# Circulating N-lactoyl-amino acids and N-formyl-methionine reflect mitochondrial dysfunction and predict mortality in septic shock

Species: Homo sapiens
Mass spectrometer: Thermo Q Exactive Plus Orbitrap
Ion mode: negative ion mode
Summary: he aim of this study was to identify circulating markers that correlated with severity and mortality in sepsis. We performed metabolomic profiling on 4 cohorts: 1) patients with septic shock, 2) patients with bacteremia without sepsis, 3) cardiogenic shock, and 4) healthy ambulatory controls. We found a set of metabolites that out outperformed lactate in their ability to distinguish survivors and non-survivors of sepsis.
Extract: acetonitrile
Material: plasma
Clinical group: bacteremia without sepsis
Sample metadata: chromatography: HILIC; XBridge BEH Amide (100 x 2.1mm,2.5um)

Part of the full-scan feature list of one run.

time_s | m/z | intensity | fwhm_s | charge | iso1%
329 | 237.953 | 2.9e5 | 10 | - | -
329 | 552.896 | 2.4e5 | 9 | - | -
329 | 214.955 | 2.3e5 | 16 | - | -
329 | 552.877 | 2.1e5 | 13 | - | -
329 | 650.852 | 1.8e5 | 10 | - | -
329 | 842.830 | 1.7e5 | 9 | - | -
329 | 240.952 | 1.6e5 | 13 | - | -
329 | 884.763 | 1.5e5 | 5 | - | -
329 | 531.883 | 1.3e5 | 8 | - | -
329 | 392.937 | 1.2e5 | 13 | - | -
329 | 650.875 | 1.1e5 | 9 | - | -
329 | 982.733 | 6.5e4 | 6 | - | -
329 | 396.876 | 6.1e4 | 7 | - | -
330 | 335.930 | 8.3e5 | 10 | 1 | 11
330 | 228.028 | 7.6e5 | 6 | - | -
330 | 433.907 | 3.5e5 | 9 | - | -
330 | 187.109 | 2.5e5 | 6 | - | -
330 | 293.919 | 1.3e5 | 9 | - | -
330 | 258.964 | 1.3e5 | 12 | - | -
330 | 980.740 | 1.1e5 | 7 | - | -
330 | 139.000 | 1.1e5 | 16 | - | -
330 | 122.960 | 1.1e5 | 13 | - | -
330 | 340.927 | 9.0e4 | 10 | - | -
330 | 199.038 | 8.5e4 | 13 | - | -
330 | 115.984 | 8.1e4 | 19 | - | -
330 | 102.064 | 6.4e4 | 27 | - | -
330 | 489.873 | 5.3e4 | 7 | - | -
330 | 632.861 | 5.0e4 | 7 | - | -
331 | 414.008 | 8.6e5 | 5 | - | -
331 | 440.948 | 7.4e5 | 6 | - | -
331 | 256.947 | 4.8e5 | 15 | - | -
331 | 93.055 | 4.4e5 | 6 | - | -
331 | 170.033 | 4.3e5 | 5 | - | -
331 | 339.961 | 4.1e5 | 5 | - | -
331 | 92.048 | 3.7e5 | 6 | - | -
331 | 217.051 | 3.5e5 | 5 | - | -
331 | 538.925 | 3.1e5 | 5 | - | -
331 | 481.946 | 3.0e5 | 6 | - | -
331 | 424.917 | 3.0e5 | 6 | - | -
331 | 326.939 | 2.9e5 | 6 | - | -
331 | 718.848 | 2.8e5 | 5 | - | -
331 | 244.994 | 2.6e5 | 6 | - | -
331 | 344.969 | 2.6e5 | 5 | - | -
331 | 882.765 | 2.6e5 | 10 | - | -
331 | 170.043 | 2.5e5 | 6 | - | -
331 | 260.065 | 2.4e5 | 3 | - | -
331 | 442.946 | 2.4e5 | 5 | - | -
331 | 454.900 | 2.3e5 | 13 | - | -
331 | 268.104 | 2.2e5 | 10 | - | -
331 | 219.038 | 2.1e5 | 6 | - | -
331 | 484.938 | 2.0e5 | 6 | - | -
331 | 579.924 | 1.9e5 | 5 | - | -
331 | 169.002 | 1.8e5 | 6 | - | -
331 | 274.124 | 1.8e5 | 10 | - | -
331 | 158.069 | 1.7e5 | 10 | - | -
331 | 776.889 | 1.7e5 | 6 | - | -
331 | 155.924 | 1.6e5 | 13 | - | -
331 | 375.009 | 1.4e5 | 8 | - | -
331 | 466.985 | 1.3e5 | 5 | - | -
331 | 367.966 | 1.3e5 | 5 | - | -
331 | 134.944 | 1.2e5 | 14 | - | -
331 | 285.993 | 1.1e5 | 5 | - | -
331 | 356.923 | 9.5e4 | 12 | - | -
331 | 426.915 | 9.5e4 | 5 | - | -
331 | 146.025 | 7.7e4 | 29 | - | -
331 | 141.955 | 7.0e4 | 17 | - | -
331 | 551.882 | 6.9e4 | 12 | - | -
333 | 342.971 | 8.6e5 | 6 | - | -
333 | 319.041 | 7.6e5 | 5 | - | -
333 | 514.995 | 7.3e5 | 5 | - | -
333 | 277.134 | 6.4e5 | 10 | - | -
333 | 191.007 | 5.6e5 | 6 | - | -
333 | 678.912 | 5.0e5 | 6 | - | -
333 | 289.002 | 4.8e5 | 6 | - | -
333 | 316.031 | 4.2e5 | 5 | - | -
333 | 577.925 | 3.9e5 | 6 | - | -
333 | 612.972 | 3.8e5 | 5 | - | -
333 | 175.012 | 3.4e5 | 6 | - | -
333 | 147.017 | 3.0e5 | 6 | - | -
333 | 156.969 | 2.8e5 | 16 | - | -
333 | 437.938 | 2.5e5 | 6 | - | -
333 | 675.902 | 2.1e5 | 5 | - | -
333 | 582.914 | 1.9e5 | 5 | - | -
333 | 516.993 | 1.9e5 | 5 | - | -
333 | 157.007 | 1.9e5 | 12 | - | -
333 | 522.893 | 1.7e5 | 5 | - | -
333 | 620.870 | 1.3e5 | 7 | - | -
333 | 540.923 | 1.3e5 | 5 | - | -
333 | 386.961 | 1.2e5 | 5 | - | -
333 | 288.984 | 1.1e5 | 6 | - | -
333 | 369.008 | 9.8e4 | 5 | - | -
333 | 486.955 | 8.0e4 | 6 | - | -
333 | 258.945 | 7.6e4 | 13 | - | -
333 | 113.001 | 7.5e4 | 12 | - | -
333 | 130.931 | 4.8e4 | 19 | - | -
334 | 157.056 | 6.3e5 | 12 | - | -
334 | 326.016 | 5.7e5 | 6 | - | -
334 | 423.993 | 5.6e5 | 5 | - | -
334 | 263.095 | 4.7e5 | 5 | - | -
334 | 257.066 | 4.4e5 | 5 | - | -
334 | 168.018 | 2.8e5 | 6 | - | -
334 | 265.995 | 2.3e5 | 5 | - | -
334 | 427.012 | 2.2e5 | 6 | - | -
334 | 314.931 | 1.2e5 | 12 | - | -
334 | 266.055 | 1.1e5 | 5 | - | -
334 | 222.048 | 1.0e5 | 8 | - | -
334 | 313.936 | 1.0e5 | 10 | - | -
334 | 510.885 | 1.0e5 | 10 | - | -
334 | 592.831 | 8.5e4 | 13 | - | -
334 | 690.786 | 5.5e4 | 9 | - | -
335 | 490.857 | 6.7e5 | 15 | 1 | 11
335 | 157.005 | 2.6e5 | 14 | - | -
335 | 168.078 | 2.5e5 | 12 | - | -
335 | 329.035 | 2.2e5 | 5 | - | -
335 | 139.994 | 1.8e5 | 16 | - | -
335 | 644.800 | 8.5e4 | 15 | - | -
335 | 646.799 | 7.0e4 | 13 | - | -
335 | 272.117 | 5.2e4 | 8 | - | -
335 | 234.976 | 5.1e4 | 11 | - | -
336 | 201.124 | 6.4e5 | 6 | - | -
336 | 116.978 | 3.1e5 | 19 | - | -
336 | 157.014 | 2.6e5 | 5 | - | -
336 | 157.019 | 2.0e5 | 16 | - | -
336 | 254.891 | 1.4e5 | 13 | - | -
336 | 181.986 | 9.2e4 | 8 | - | -
336 | 157.123 | 9.1e4 | 11 | - | -
336 | 726.746 | 4.0e4 | 7 | - | -
337 | 238.093 | 2.7e5 | 7 | - | -
337 | 221.031 | 2.3e5 | 5 | - | -
337 | 265.075 | 2.1e5 | 6 | - | -
337 | 244.113 | 1.6e5 | 8 | - | -
337 | 394.859 | 1.5e5 | 19 | - | -
337 | 267.090 | 1.4e5 | 5 | - | -
337 | 286.060 | 1.3e5 | 5 | - | -
337 | 215.015 | 1.2e5 | 6 | - | -
337 | 150.023 | 1.2e5 | 9 | - | -
337 | 546.823 | 9.6e4 | 8 | - | -
337 | 492.836 | 8.6e4 | 6 | - | -
337 | 97.965 | 8.4e4 | 17 | - | -
337 | 590.813 | 6.0e4 | 8 | - | -
337 | 110.036 | 6.0e4 | 9 | - | -
338 | 327.153 | 7.0e5 | 5 | - | -
338 | 252.892 | 5.3e5 | 11 | - | -
338 | 245.054 | 5.3e5 | 5 | - | -
338 | 94.981 | 4.9e5 | 5 | - | -
338 | 350.870 | 2.5e5 | 10 | - | -
338 | 211.075 | 2.0e5 | 6 | - | -
338 | 296.978 | 1.6e5 | 5 | - | -
338 | 296.882 | 1.5e5 | 10 | - | -
338 | 448.846 | 1.4e5 | 8 | - | -
338 | 155.046 | 1.4e5 | 8 | - | -
338 | 314.005 | 1.3e5 | 5 | - | -
338 | 145.062 | 8.1e4 | 9 | - | -
338 | 352.867 | 7.8e4 | 19 | - | -
338 | 287.076 | 4.5e4 | 5 | - | -
338 | 223.082 | 4.3e4 | 7 | - | -
338 | 215.160 | 4.2e4 | 5 | - | -
338 | 628.769 | 4.0e4 | 7 | - | -
340 | 199.001 | 7.1e5 | 5 | - | -
340 | 116.960 | 5.4e5 | 6 | - | -
340 | 318.096 | 4.7e5 | 5 | - | -
340 | 212.160 | 3.7e5 | 5 | - | -
340 | 197.033 | 3.0e5 | 6 | - | -
340 | 203.104 | 2.7e5 | 5 | - | -
340 | 196.926 | 2.6e5 | 11 | - | -
340 | 119.047 | 2.4e5 | 8 | - | -
340 | 253.984 | 2.3e5 | 5 | - | -
340 | 256.086 | 2.1e5 | 5 | - | -
340 | 288.213 | 1.5e5 | 5 | - | -
340 | 394.955 | 1.3e5 | 5 | - | -
340 | 351.961 | 1.2e5 | 5 | - | -
340 | 214.039 | 1.0e5 | 5 | - | -
340 | 155.012 | 8.9e4 | 5 | - | -
340 | 84.009 | 7.7e4 | 7 | - | -
340 | 159.066 | 6.0e4 | 5 | - | -
340 | 134.047 | 5.8e4 | 9 | - | -
340 | 122.036 | 5.3e4 | 20 | - | -
340 | 168.024 | 5.2e4 | 5 | - | -
340 | 110.025 | 5.0e4 | 5 | - | -
340 | 111.009 | 3.9e4 | 5 | - | -
341 | 218.007 | 8.2e5 | 5 | - | -
341 | 174.017 | 7.5e5 | 6 | - | -
341 | 160.949 | 3.6e5 | 7 | - | -
341 | 117.019 | 3.6e5 | 6 | - | -
341 | 91.030 | 2.4e5 | 8 | - | -
341 | 72.970 | 1.3e5 | 6 | - | -
341 | 90.010 | 8.0e4 | 29 | - | -
341 | 92.026 | 8.0e4 | 11 | - | -
341 | 293.176 | 6.0e4 | 7 | - | -
341 | 530.792 | 5.5e4 | 6 | - | -
341 | 112.040 | 3.8e4 | 5 | - | -
342 | 105.019 | 2.4e5 | 7 | - | -
342 | 103.004 | 1.4e5 | 4 | - | -
342 | 143.108 | 5.6e4 | 8 | - | -
343 | 336.971 | 7.1e5 | 7 | - | -
343 | 294.960 | 3.9e5 | 6 | - | -
343 | 257.063 | 3.1e5 | 5 | - | -
343 | 259.091 | 2.4e5 | 4 | - | -
343 | 114.018 | 2.1e5 | 9 | - | -
344 | 282.057 | 6.8e5 | 7 | - | -
